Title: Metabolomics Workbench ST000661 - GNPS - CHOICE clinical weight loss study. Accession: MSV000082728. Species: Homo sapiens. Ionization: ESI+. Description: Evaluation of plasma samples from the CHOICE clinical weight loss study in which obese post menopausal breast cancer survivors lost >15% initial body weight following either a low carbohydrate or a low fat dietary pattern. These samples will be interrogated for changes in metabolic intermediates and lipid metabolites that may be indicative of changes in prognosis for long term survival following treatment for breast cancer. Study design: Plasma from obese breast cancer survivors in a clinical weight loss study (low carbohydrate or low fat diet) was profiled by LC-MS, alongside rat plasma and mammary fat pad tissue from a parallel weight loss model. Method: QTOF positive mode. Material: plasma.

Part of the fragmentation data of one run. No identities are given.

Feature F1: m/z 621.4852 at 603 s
strong (>30%): 509.181 621.481
medium (5-30%): 195.033 335.260 427.014 427.062 565.252 591.355 603.020
weak (<5%): 195.047 223.059 324.902 453.127

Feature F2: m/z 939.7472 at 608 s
strong (>30%): 939.738
medium (5-30%): 575.498 623.502 647.504
weak (<5%): 59.069 173.133 195.047 313.277 599.504 603.523 624.509 649.509 657.479 854.709 920.766 936.784

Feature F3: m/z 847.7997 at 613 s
strong (>30%): 550.489 552.506 573.486 574.490 576.505
medium (5-30%): 313.274 547.468 548.473 549.487 551.502 575.501 578.518 601.517 602.522 604.537 812.718 830.728
weak (<5%): 577.517

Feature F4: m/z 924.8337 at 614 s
strong (>30%): 576.507 577.510 601.517 602.522 603.525 604.538 605.539 624.505 625.511 626.522 627.527 907.766
medium (5-30%): 339.290 340.294 575.503 578.521 579.525 623.498 650.520 651.523 905.744 921.868

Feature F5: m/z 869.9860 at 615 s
strong (>30%): 537.490 561.490 563.503 575.505
medium (5-30%): 237.257 238.245 262.263 264.267 265.273 266.276 525.495 535.479 553.503 575.531 577.512 587.613 588.598 588.623 589.549 589.602 599.506 867.066

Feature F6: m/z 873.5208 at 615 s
strong (>30%): 573.487 574.490 575.503 576.506 577.518 578.522 599.502 600.506 856.745
medium (5-30%): 261.223 263.237 601.519 602.520 838.737 855.741 870.990
weak (<5%): 313.274

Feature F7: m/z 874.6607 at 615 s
strong (>30%): 574.490 575.498 576.505 577.510 578.522 579.524 600.506 601.509 857.748
medium (5-30%): 573.485 599.502 602.522 603.523 839.739 856.744
weak (<5%): 872.009

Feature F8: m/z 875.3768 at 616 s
strong (>30%): 574.491 575.496 576.503 577.508 578.524 579.523 600.504 601.510 857.746
medium (5-30%): 340.302 573.479 599.508 602.518 603.524 839.731 840.716 858.762
weak (<5%): 245.226 261.224 264.241 341.296 580.536

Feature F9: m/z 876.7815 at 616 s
strong (>30%): 876.781
medium (5-30%): 576.501 577.509 578.516 579.520 580.525 601.508 602.512 603.518 859.755
weak (<5%): 184.072 314.278 340.285 574.490 575.494 581.531 600.505 604.529 605.537 816.649 841.747 858.720

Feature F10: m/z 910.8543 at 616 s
strong (>30%): 577.517 589.516 611.502 613.517 892.848 893.755 903.738
medium (5-30%): 262.252 287.237 339.291 563.505 591.531 599.501 601.516 606.617 612.609 615.528 621.488 623.500 625.518 637.519 651.534

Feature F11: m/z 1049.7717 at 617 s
strong (>30%): 195.037 1049.763
medium (5-30%): 116.969 903.732 916.731
weak (<5%): 891.737 916.763

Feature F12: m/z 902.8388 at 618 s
strong (>30%): 601.508 602.514 603.522 604.529 605.540 606.545 885.771
medium (5-30%): 59.064 263.237 340.284 577.501 578.499 579.521 600.503 607.547 628.530 629.524 631.543 646.485 884.770 884.836 899.871

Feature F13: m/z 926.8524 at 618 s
strong (>30%): 601.513 602.521 603.523 626.522 627.524 628.535 629.540 909.780
medium (5-30%): 576.505 577.510 578.518 579.524 580.528 581.533 599.499 600.506 625.516 631.550 652.538 653.534 891.766 923.866

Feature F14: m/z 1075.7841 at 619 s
strong (>30%): 195.036 1075.786
medium (5-30%): 116.969 998.791 1028.856

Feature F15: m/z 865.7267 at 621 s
strong (>30%): 549.484 551.500 575.500 577.516 603.532 865.721
medium (5-30%): 239.237 265.252 313.272 339.289
weak (<5%): 237.221 247.240 263.240 319.264 547.759

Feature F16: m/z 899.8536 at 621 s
strong (>30%): 577.518 578.522 600.506 626.522 882.761
medium (5-30%): 203.180 269.227 287.238 288.241 313.274 339.290 575.502 576.506 599.503 602.521 604.537 625.518
weak (<5%): 314.278 340.294 601.518 864.752 896.924

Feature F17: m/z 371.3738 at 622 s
strong (>30%): 116.969 195.036 329.009
medium (5-30%): 134.980 135.118 136.121 147.115 148.121 161.135 162.135 176.152 266.999 268.947 310.999
weak (<5%): 119.083 245.220 286.959

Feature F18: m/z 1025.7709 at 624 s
strong (>30%): 195.035 879.755 1025.775
medium (5-30%): 134.980 168.986 601.517 880.734

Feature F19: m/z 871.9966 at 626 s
strong (>30%): 262.252 263.255 264.260 265.275 393.389 614.614 615.621
medium (5-30%): 576.508 588.590 589.603 600.511 601.505 613.619 617.626 842.701

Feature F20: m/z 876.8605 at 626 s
strong (>30%): 576.506 577.511 578.521 579.524 602.521 603.525
medium (5-30%): 575.502 601.517 604.536 605.539 859.764
weak (<5%): 874.003

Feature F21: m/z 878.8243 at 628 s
strong (>30%): 576.512 577.508 578.516 579.520 580.526 581.528 603.520 604.531 605.531 868.749
medium (5-30%): 184.074 266.251 602.526 606.545 607.553 626.523 720.564 843.761 861.759
weak (<5%): 564.489 575.525 607.594

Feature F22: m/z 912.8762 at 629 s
strong (>30%): 591.533 613.517 615.532 894.862 895.773
medium (5-30%): 203.179 264.269 269.226 287.237 599.502 601.518 603.531 614.622 625.517 905.754
weak (<5%): 327.290 339.290 589.516 611.504 617.548 627.535 639.536

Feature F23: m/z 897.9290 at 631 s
strong (>30%): 894.761
medium (5-30%): 627.526
weak (<5%): 264.268 612.500

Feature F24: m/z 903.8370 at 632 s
strong (>30%): 579.525 580.533 602.522 603.527 604.531 605.542 606.546 886.790
medium (5-30%): 339.285 573.490 574.488 578.519 600.505 601.515 607.557 608.564 629.543 630.539 630.561 632.564 868.767 900.969

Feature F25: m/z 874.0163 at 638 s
strong (>30%): 574.504 575.504 576.512 591.538 600.509 603.551 856.736
medium (5-30%): 264.269 265.273 370.400 577.524 578.518 599.500 599.529 602.515
weak (<5%): 67.059 616.618

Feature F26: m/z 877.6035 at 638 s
strong (>30%): 577.520 578.523 603.536 604.539
medium (5-30%): 575.505 576.508 579.534 580.540

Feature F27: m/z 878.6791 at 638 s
strong (>30%): 577.517 578.523 579.525 604.537 605.542
medium (5-30%): 576.510 580.539 581.544 603.536
weak (<5%): 575.499 861.781

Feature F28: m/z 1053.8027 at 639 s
strong (>30%): 195.036 1053.806
medium (5-30%): 184.073 908.774 917.755
weak (<5%): 116.976 354.296 899.891

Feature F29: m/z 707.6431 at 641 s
strong (>30%): 59.064 707.645
medium (5-30%): 59.078

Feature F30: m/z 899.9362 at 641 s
strong (>30%): 896.776
medium (5-30%): 600.501 602.523 882.767

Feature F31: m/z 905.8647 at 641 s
strong (>30%): 576.503 603.525 604.532 605.540 606.547 607.558 608.564 632.566
medium (5-30%): 575.502 578.521 579.527 601.516 602.522 631.564 888.797 902.976
weak (<5%): 577.512

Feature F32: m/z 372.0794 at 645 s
strong (>30%): 116.968 117.972 195.036 196.038 330.008
medium (5-30%): 116.980 134.978 136.119 176.151 184.857 196.056 259.236 261.255 267.992 312.003 354.051

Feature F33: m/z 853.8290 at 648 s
strong (>30%): 552.504 579.532 580.537
medium (5-30%): 551.502

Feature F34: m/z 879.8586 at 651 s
strong (>30%): 577.518 578.522 579.533 580.537 605.549 606.553
weak (<5%): 552.508

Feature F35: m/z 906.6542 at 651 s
strong (>30%): 577.520 604.536 605.542 606.553 607.558
medium (5-30%): 603.531 608.567 609.568 632.561 633.575
weak (<5%): 578.518

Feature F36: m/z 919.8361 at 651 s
strong (>30%): 909.784 919.833
medium (5-30%): 604.539 605.545 619.563 620.565
weak (<5%): 592.531 603.519 603.548 617.548 625.516 627.539 631.569 632.567 635.648 645.579 859.718 916.958

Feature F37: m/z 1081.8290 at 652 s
strong (>30%): 195.036 947.812
medium (5-30%): 116.969 579.554 808.700 847.541 871.757 871.780 887.760 947.776 986.745 991.680 1021.952 1051.682

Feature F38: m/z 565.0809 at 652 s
strong (>30%): 195.036 371.055
medium (5-30%): 310.995 329.008

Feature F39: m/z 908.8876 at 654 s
strong (>30%): 871.768
medium (5-30%): 59.065 578.521 579.531 601.512 608.572 609.577 634.586 635.588
weak (<5%): 577.511 607.557

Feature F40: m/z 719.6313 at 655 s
strong (>30%): 369.353 719.629
weak (<5%): 175.150 184.073 189.162 233.223 717.411

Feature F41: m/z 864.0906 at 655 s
strong (>30%): 563.538 564.544 589.554 590.559
medium (5-30%): 577.513 578.519 604.536 846.789
weak (<5%): 744.630

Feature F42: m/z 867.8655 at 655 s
strong (>30%): 579.534 580.538

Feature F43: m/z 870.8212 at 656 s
strong (>30%): 580.536 582.545 870.825
medium (5-30%): 579.535 581.540 583.546
weak (<5%): 867.779

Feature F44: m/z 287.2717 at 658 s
strong (>30%): 95.085 105.073 133.104 149.130 175.148 189.165
medium (5-30%): 55.059 67.056 81.072 81.079 93.073 177.168 217.196 252.214

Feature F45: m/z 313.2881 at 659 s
strong (>30%): 91.057 313.292
medium (5-30%): 149.023 163.158 187.145 189.180 203.179 217.186 253.217 271.242
weak (<5%): 57.074

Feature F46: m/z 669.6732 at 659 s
strong (>30%): 369.352 370.355

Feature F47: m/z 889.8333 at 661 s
strong (>30%): 889.827
medium (5-30%): 589.555 590.558 591.570 592.570 601.518 605.550 607.576 872.809
weak (<5%): 577.509 587.544 588.541 589.499 602.513 604.538 615.560 616.562 616.583 618.590 633.566 644.605 829.687

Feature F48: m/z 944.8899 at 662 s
strong (>30%): 603.534 645.579
medium (5-30%): 575.502 604.534 605.540 643.561 644.566 647.595 671.596
weak (<5%): 927.835

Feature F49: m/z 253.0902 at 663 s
strong (>30%): 59.065 116.969 195.036
medium (5-30%): 134.979 253.091

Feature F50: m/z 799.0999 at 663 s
strong (>30%): 217.018 411.046
medium (5-30%): 393.039 587.056 605.073 799.103

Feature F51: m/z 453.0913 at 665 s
strong (>30%): 217.018 259.066 453.089

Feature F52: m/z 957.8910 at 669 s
strong (>30%): 603.535 604.537 657.582 658.585
medium (5-30%): 575.503 576.504 659.600 660.597 684.601 940.847
weak (<5%): 656.569

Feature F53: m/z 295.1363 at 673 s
strong (>30%): 116.969 195.036 237.083
medium (5-30%): 134.979

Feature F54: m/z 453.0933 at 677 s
strong (>30%): 217.018 259.065
medium (5-30%): 453.094

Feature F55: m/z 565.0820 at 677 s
strong (>30%): 371.054
medium (5-30%): 195.036 310.998 329.009 565.077
weak (<5%): 268.952

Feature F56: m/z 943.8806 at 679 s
strong (>30%): 943.875
medium (5-30%): 644.577 645.621 646.624 670.609 926.862
weak (<5%): 573.477 577.533 578.530 599.501 600.503 635.586 643.566 643.604 644.612 647.618 648.615 648.635 925.807 926.810 926.843

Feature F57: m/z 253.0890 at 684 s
strong (>30%): 59.064 116.969 195.036
medium (5-30%): 134.979 253.089

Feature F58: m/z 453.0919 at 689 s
strong (>30%): 217.017 259.065
medium (5-30%): 453.094

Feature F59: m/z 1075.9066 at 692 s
strong (>30%): 1075.915
medium (5-30%): 881.759 998.791 1028.844 1058.889
weak (<5%): 252.984 505.263 506.264 757.546 758.550 993.884 997.784 997.810 999.805 1015.829 1017.878 1027.838 1040.875

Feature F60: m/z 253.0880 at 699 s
strong (>30%): 59.064 116.969 195.036
medium (5-30%): 134.979 253.089
